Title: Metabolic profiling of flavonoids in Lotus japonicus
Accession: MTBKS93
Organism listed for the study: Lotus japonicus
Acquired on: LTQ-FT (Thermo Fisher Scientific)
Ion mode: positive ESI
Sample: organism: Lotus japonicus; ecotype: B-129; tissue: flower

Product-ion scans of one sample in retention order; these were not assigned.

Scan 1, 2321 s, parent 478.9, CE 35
- very strong (> 50 %): 317.1

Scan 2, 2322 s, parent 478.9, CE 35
- very strong (> 50 %): 317.1

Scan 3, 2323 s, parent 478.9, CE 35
- very strong (> 50 %): 317.1

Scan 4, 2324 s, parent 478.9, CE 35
- very strong (> 50 %): 317.2

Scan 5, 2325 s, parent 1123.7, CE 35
- very strong (> 50 %): 1065.6,1066.7
- strong (20–50 %): 1105.7
- medium (5–20 %): 1106.7,1067.7,994.6
- weak (≤ 5 %): 1107.7,1095.7,995.6,1038.7,1037.6,863.5

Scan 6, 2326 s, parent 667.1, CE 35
- very strong (> 50 %): 635.2,510.1
- strong (20–50 %): 636.3
- medium (5–20 %): 511.3,452.2,478.1,496.0,617.2,649.1,631.2,337.2
- weak (≤ 5 %): 607.2,599.2,479.2,401.2,575.2,453.3,618.3

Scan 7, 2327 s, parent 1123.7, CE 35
- very strong (> 50 %): 1065.6,1066.7
- strong (20–50 %): 1105.7,1067.6
- medium (5–20 %): 1106.6,994.6
- weak (≤ 5 %): 1107.7,995.6,1037.5,863.4,1038.6,1095.7

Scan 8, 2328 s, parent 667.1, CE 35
- very strong (> 50 %): 635.2,510.1
- strong (20–50 %): 636.2
- medium (5–20 %): 511.2,452.2,478.1,617.2,496.2,631.1
- weak (≤ 5 %): 453.2,337.1,649.2,607.2,599.2,479.2,618.3,591.3,650.2

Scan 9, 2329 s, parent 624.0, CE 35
- very strong (> 50 %): 589.0,559.1
- medium (5–20 %): 541.1,523.2,311.1,588.4,323.2
- weak (≤ 5 %): 505.1,325.1,506.6

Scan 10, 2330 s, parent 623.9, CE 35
- very strong (> 50 %): 588.9,559.0
- medium (5–20 %): 541.1,523.1,311.2,323.2
- weak (≤ 5 %): 401.2,505.1,340.9,325.2

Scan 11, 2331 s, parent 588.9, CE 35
- very strong (> 50 %): 559.0
- strong (20–50 %): 311.2,323.2,541.2,523.2
- medium (5–20 %): 505.2,335.2,401.2,347.2,419.2
- weak (≤ 5 %): 435.1,377.3,365.1,341.1,325.2,291.3,353.2,417.1

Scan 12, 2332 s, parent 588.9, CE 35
- very strong (> 50 %): 559.1
- strong (20–50 %): 323.2,311.1,541.1,523.1
- medium (5–20 %): 505.2,401.2,335.2,347.2,419.3,365.2,377.1
- weak (≤ 5 %): 325.2,291.2,353.2,229.2,435.0,417.2

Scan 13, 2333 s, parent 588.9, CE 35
- very strong (> 50 %): 559.0
- strong (20–50 %): 323.2,311.2,541.2,523.2
- medium (5–20 %): 505.2,401.2,347.3,335.1,229.2
- weak (≤ 5 %): 419.1,341.0,365.1,291.2,377.1,435.0,353.1,279.1

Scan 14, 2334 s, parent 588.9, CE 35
- very strong (> 50 %): 559.0
- strong (20–50 %): 311.2,323.1,541.2
- medium (5–20 %): 523.1,401.1,505.2,419.2,335.2,347.3
- weak (≤ 5 %): 365.1,377.1,325.1,341.0,229.1,353.1,291.2,417.2

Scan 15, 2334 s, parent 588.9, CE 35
- very strong (> 50 %): 559.0
- strong (20–50 %): 323.1,311.2,541.2,523.1
- medium (5–20 %): 505.2,401.3,335.3,347.1,377.2,419.3
- weak (≤ 5 %): 365.1,291.3,325.1,341.3,417.2,571.2,229.2

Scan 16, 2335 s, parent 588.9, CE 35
- very strong (> 50 %): 559.0
- strong (20–50 %): 323.1,311.2,541.1,523.3
- medium (5–20 %): 401.2,335.3,419.2,505.2,347.3
- weak (≤ 5 %): 353.1,365.1,291.2,377.3,435.0,229.2,417.1,325.3

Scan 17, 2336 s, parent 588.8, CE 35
- very strong (> 50 %): 559.1
- strong (20–50 %): 311.3,323.1,541.2,523.2
- medium (5–20 %): 401.3,335.2,505.1,419.1,377.3,347.3
- weak (≤ 5 %): 417.1,435.1,325.2,291.2,365.2,353.1,229.2

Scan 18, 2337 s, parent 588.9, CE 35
- very strong (> 50 %): 559.1
- strong (20–50 %): 311.2,323.2,541.1,523.1
- medium (5–20 %): 505.2,335.2,401.2,291.2
- weak (≤ 5 %): 347.1,365.1,377.2,325.3,417.0,419.1,279.2,341.0,435.1

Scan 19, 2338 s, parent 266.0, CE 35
- very strong (> 50 %): 249.0
- weak (≤ 5 %): 238.1

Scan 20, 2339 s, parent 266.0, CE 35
- very strong (> 50 %): 249.2

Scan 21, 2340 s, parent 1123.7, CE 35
- very strong (> 50 %): 1065.6,1066.6
- medium (5–20 %): 1067.7,1105.7,1106.7,994.5,1107.7
- weak (≤ 5 %): 1095.7,995.5,1038.6,1037.5

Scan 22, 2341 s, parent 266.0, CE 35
- very strong (> 50 %): 249.1

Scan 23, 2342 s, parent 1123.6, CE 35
- very strong (> 50 %): 1065.6,1066.6
- strong (20–50 %): 1105.7
- medium (5–20 %): 1067.7,1106.7,994.5,995.5
- weak (≤ 5 %): 1107.6,1037.7,1095.7,863.6,1038.7

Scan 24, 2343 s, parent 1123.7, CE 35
- very strong (> 50 %): 1065.6,1066.7
- strong (20–50 %): 1105.7
- medium (5–20 %): 1067.6,1106.7,994.5,995.6,1107.7
- weak (≤ 5 %): 1095.6,1037.6,1038.6,1096.6,863.5

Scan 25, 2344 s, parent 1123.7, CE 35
- very strong (> 50 %): 1065.6,1066.6
- strong (20–50 %): 1105.6
- medium (5–20 %): 1067.6,1106.7,994.6,1107.8,995.6
- weak (≤ 5 %): 1037.6,863.4,1096.7,1038.6

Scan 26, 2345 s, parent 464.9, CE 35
- very strong (> 50 %): 333.1
- medium (5–20 %): 303.1

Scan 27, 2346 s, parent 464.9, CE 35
- very strong (> 50 %): 333.1
- weak (≤ 5 %): 303.1,334.0

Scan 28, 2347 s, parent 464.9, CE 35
- very strong (> 50 %): 333.1
- weak (≤ 5 %): 303.1,334.2

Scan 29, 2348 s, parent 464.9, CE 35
- very strong (> 50 %): 333.1
- weak (≤ 5 %): 303.2,334.2

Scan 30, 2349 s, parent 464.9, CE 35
- very strong (> 50 %): 333.1
- weak (≤ 5 %): 334.1,303.2

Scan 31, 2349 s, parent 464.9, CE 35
- very strong (> 50 %): 333.1
- weak (≤ 5 %): 303.1

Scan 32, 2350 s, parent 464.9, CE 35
- very strong (> 50 %): 333.1
- weak (≤ 5 %): 303.1,334.0

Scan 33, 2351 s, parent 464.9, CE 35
- very strong (> 50 %): 333.1
- weak (≤ 5 %): 303.2

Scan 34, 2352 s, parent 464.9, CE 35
- very strong (> 50 %): 333.1
- weak (≤ 5 %): 303.1

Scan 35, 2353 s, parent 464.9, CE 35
- very strong (> 50 %): 333.1
- weak (≤ 5 %): 303.1,334.2

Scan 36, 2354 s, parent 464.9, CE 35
- very strong (> 50 %): 333.1
- weak (≤ 5 %): 303.1

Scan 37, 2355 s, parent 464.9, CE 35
- very strong (> 50 %): 333.1
- medium (5–20 %): 303.1
- weak (≤ 5 %): 334.1

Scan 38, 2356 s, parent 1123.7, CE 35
- very strong (> 50 %): 1065.6,1066.6
- strong (20–50 %): 1105.7,1067.7
- medium (5–20 %): 1106.7,994.6,1107.8
- weak (≤ 5 %): 995.6,1037.6,1095.6,1038.6,863.4

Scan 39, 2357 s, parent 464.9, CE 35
- very strong (> 50 %): 333.1
- medium (5–20 %): 303.1

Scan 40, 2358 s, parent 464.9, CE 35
- very strong (> 50 %): 333.1
- medium (5–20 %): 303.1

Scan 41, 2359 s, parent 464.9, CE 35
- very strong (> 50 %): 333.1
- medium (5–20 %): 303.1

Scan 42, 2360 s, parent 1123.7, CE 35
- very strong (> 50 %): 1065.6,1066.6
- strong (20–50 %): 1105.7
- medium (5–20 %): 1067.6,1106.7,994.6,1107.7
- weak (≤ 5 %): 995.6,1095.6,863.5,1038.7,1037.7,1096.7,898.6

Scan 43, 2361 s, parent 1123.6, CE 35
- very strong (> 50 %): 1065.7,1066.6
- strong (20–50 %): 1105.7,1067.7
- medium (5–20 %): 1106.7,994.5,995.6
- weak (≤ 5 %): 1107.7,1095.7,1037.7,1096.6,1038.7

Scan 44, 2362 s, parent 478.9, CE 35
- very strong (> 50 %): 317.1

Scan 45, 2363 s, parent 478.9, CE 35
- very strong (> 50 %): 317.2

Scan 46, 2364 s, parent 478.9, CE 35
- very strong (> 50 %): 317.1

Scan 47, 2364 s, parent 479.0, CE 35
- very strong (> 50 %): 317.1

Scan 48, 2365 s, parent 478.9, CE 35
- very strong (> 50 %): 317.1

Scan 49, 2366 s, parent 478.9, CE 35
- very strong (> 50 %): 317.1

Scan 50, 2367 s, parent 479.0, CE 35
- very strong (> 50 %): 317.2

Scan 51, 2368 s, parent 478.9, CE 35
- very strong (> 50 %): 317.2

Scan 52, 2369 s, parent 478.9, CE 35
- very strong (> 50 %): 317.1

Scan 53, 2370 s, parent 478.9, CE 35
- very strong (> 50 %): 317.2

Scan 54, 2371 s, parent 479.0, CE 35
- very strong (> 50 %): 317.1

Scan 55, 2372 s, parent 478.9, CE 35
- very strong (> 50 %): 317.1

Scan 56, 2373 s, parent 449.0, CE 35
- very strong (> 50 %): 287.1

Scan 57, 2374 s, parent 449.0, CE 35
- very strong (> 50 %): 287.1

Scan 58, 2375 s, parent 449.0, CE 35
- very strong (> 50 %): 287.1

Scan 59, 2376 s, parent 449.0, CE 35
- very strong (> 50 %): 287.1
- weak (≤ 5 %): 288.1

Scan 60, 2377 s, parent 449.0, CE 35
- very strong (> 50 %): 287.1
